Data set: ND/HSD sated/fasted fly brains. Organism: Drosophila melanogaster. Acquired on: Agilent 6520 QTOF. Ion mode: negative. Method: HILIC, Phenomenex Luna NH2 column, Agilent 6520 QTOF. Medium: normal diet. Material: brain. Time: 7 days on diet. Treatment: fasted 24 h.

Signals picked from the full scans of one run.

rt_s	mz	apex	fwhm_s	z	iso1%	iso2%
786	344.865	8.9e2	40	-	-	-
786	532.976	8.6e2	10	-	-	-
786	244.907	8.6e2	14	-	-	-
786	458.831	8.2e2	15	-	-	-
786	464.888	7.5e2	12	-	-	-
786	408.911	7.2e2	14	-	-	-
787	292.900	8.3e2	22	-	-	-
787	326.910	8.1e2	35	-	-	-
787	402.900	7.6e2	10	-	-	-
788	204.915	1.3e3	10	-	-	-
788	392.861	1.1e3	11	-	-	-
788	214.934	8.0e2	21	-	-	-
790	276.942	2.3e3	88	-	-	-
790	1030.010	1.6e3	5	-	-	-
790	967.994	1.6e3	6	-	-	-
790	180.949	1.2e3	9	-	-	-
790	540.818	8.4e2	13	-	-	-
791	288.965	7.0e2	10	-	-	-
792	416.893	8.9e2	11	-	-	-
792	394.847	8.6e2	10	-	-	-
792	562.795	8.0e2	15	-	-	-
792	384.859	7.6e2	14	-	-	-
793	386.933	9.8e2	9	-	-	-
793	506.834	9.7e2	16	-	-	-
794	416.840	1.1e3	14	-	-	-
795	456.838	1.1e3	29	-	-	-
796	691.974	9.9e2	8	-	-	-
796	326.905	8.2e2	34	-	-	-
797	255.230	1.6e3	13	-	-	-
797	328.895	1.2e3	25	-	-	-
798	214.929	1.0e3	17	-	-	-
798	156.986	1.0e3	29	-	-	-
798	220.941	8.3e2	9	-	-	-
799	286.905	1.8e3	12	-	-	-
800	176.928	1.7e3	117	-	-	-
800	344.957	1.2e3	9	-	-	-
800	248.893	7.4e2	26	-	-	-
800	257.045	7.1e2	33	-	-	-
801	358.946	1.2e3	14	-	-	-
802	336.904	1.1e3	34	-	-	-
803	392.861	9.0e2	5	-	-	-
803	384.944	8.8e2	10	-	-	-
803	358.888	8.5e2	15	-	-	-
803	220.946	8.2e2	9	-	-	-
803	162.962	7.0e2	42	-	-	-
804	230.925	1.7e3	72	-	-	-
804	310.931	1.5e3	6	-	-	-
804	440.866	7.0e2	25	-	-	-
805	176.043	1.3e3	10	-	-	-
805	376.899	8.2e2	9	-	-	-
806	180.950	1.3e3	13	-	-	-
806	162.960	8.2e2	43	-	-	-
807	387.023	9.2e2	17	-	-	-
808	350.869	1.5e3	73	-	-	-
808	176.044	1.3e3	44	-	-	-
808	314.922	7.3e2	8	-	-	-
809	94.981	1.7e3	100	-	-	-
809	164.968	1.3e3	25	-	-	-
810	262.944	1.5e3	12	-	-	-
810	233.924	6.9e2	17	-	-	-
811	222.931	1.4e3	27	-	-	-
811	124.963	8.8e2	30	-	-	-
811	434.942	7.9e2	15	-	-	-
811	384.950	7.6e2	13	-	-	-
812	180.945	1.2e3	20	-	-	-
812	220.942	9.6e2	14	-	-	-
813	336.905	1.1e3	27	-	-	-
813	344.957	7.8e2	10	-	-	-
814	288.899	8.4e2	17	-	-	-
815	354.863	7.7e2	8	-	-	-
816	286.908	1.5e3	12	-	-	-
817	178.061	9.4e2	13	-	-	-
817	198.908	7.7e2	28	-	-	-
817	328.892	7.0e2	13	-	-	-
818	216.923	9.8e2	15	-	-	-
820	180.946	1.1e3	5	-	-	-
820	238.900	9.7e2	89	-	-	-
820	262.870	7.0e2	15	-	-	-
821	214.935	9.1e2	4	-	-	-
823	158.951	9.9e2	51	-	-	-
824	174.954	1.8e3	23	-	-	-
825	286.903	1.6e3	8	-	-	-
826	292.897	9.2e2	52	-	-	-
827	164.971	1.1e3	10	-	-	-
827	416.841	1.0e3	24	-	-	-
827	233.049	8.4e2	12	-	-	-
827	344.958	7.1e2	13	-	-	-
829	174.106	1.0e3	18	-	-	-
830	255.233	2.0e3	104	-	-	-
830	310.881	1.7e3	9	-	-	-
830	156.985	1.2e3	28	-	-	-
831	156.951	2.4e3	168	-	-	-
831	132.935	8.5e2	21	-	-	-
832	255.106	1.5e3	46	-	-	-
834	214.934	1.1e3	9	-	-	-
834	1002.925	1.1e3	47	-	-	-
834	968.003	9.5e2	29	-	-	-
834	235.181	8.7e2	39	-	-	-
834	140.939	8.1e2	50	-	-	-
835	301.052	8.0e2	23	-	-	-
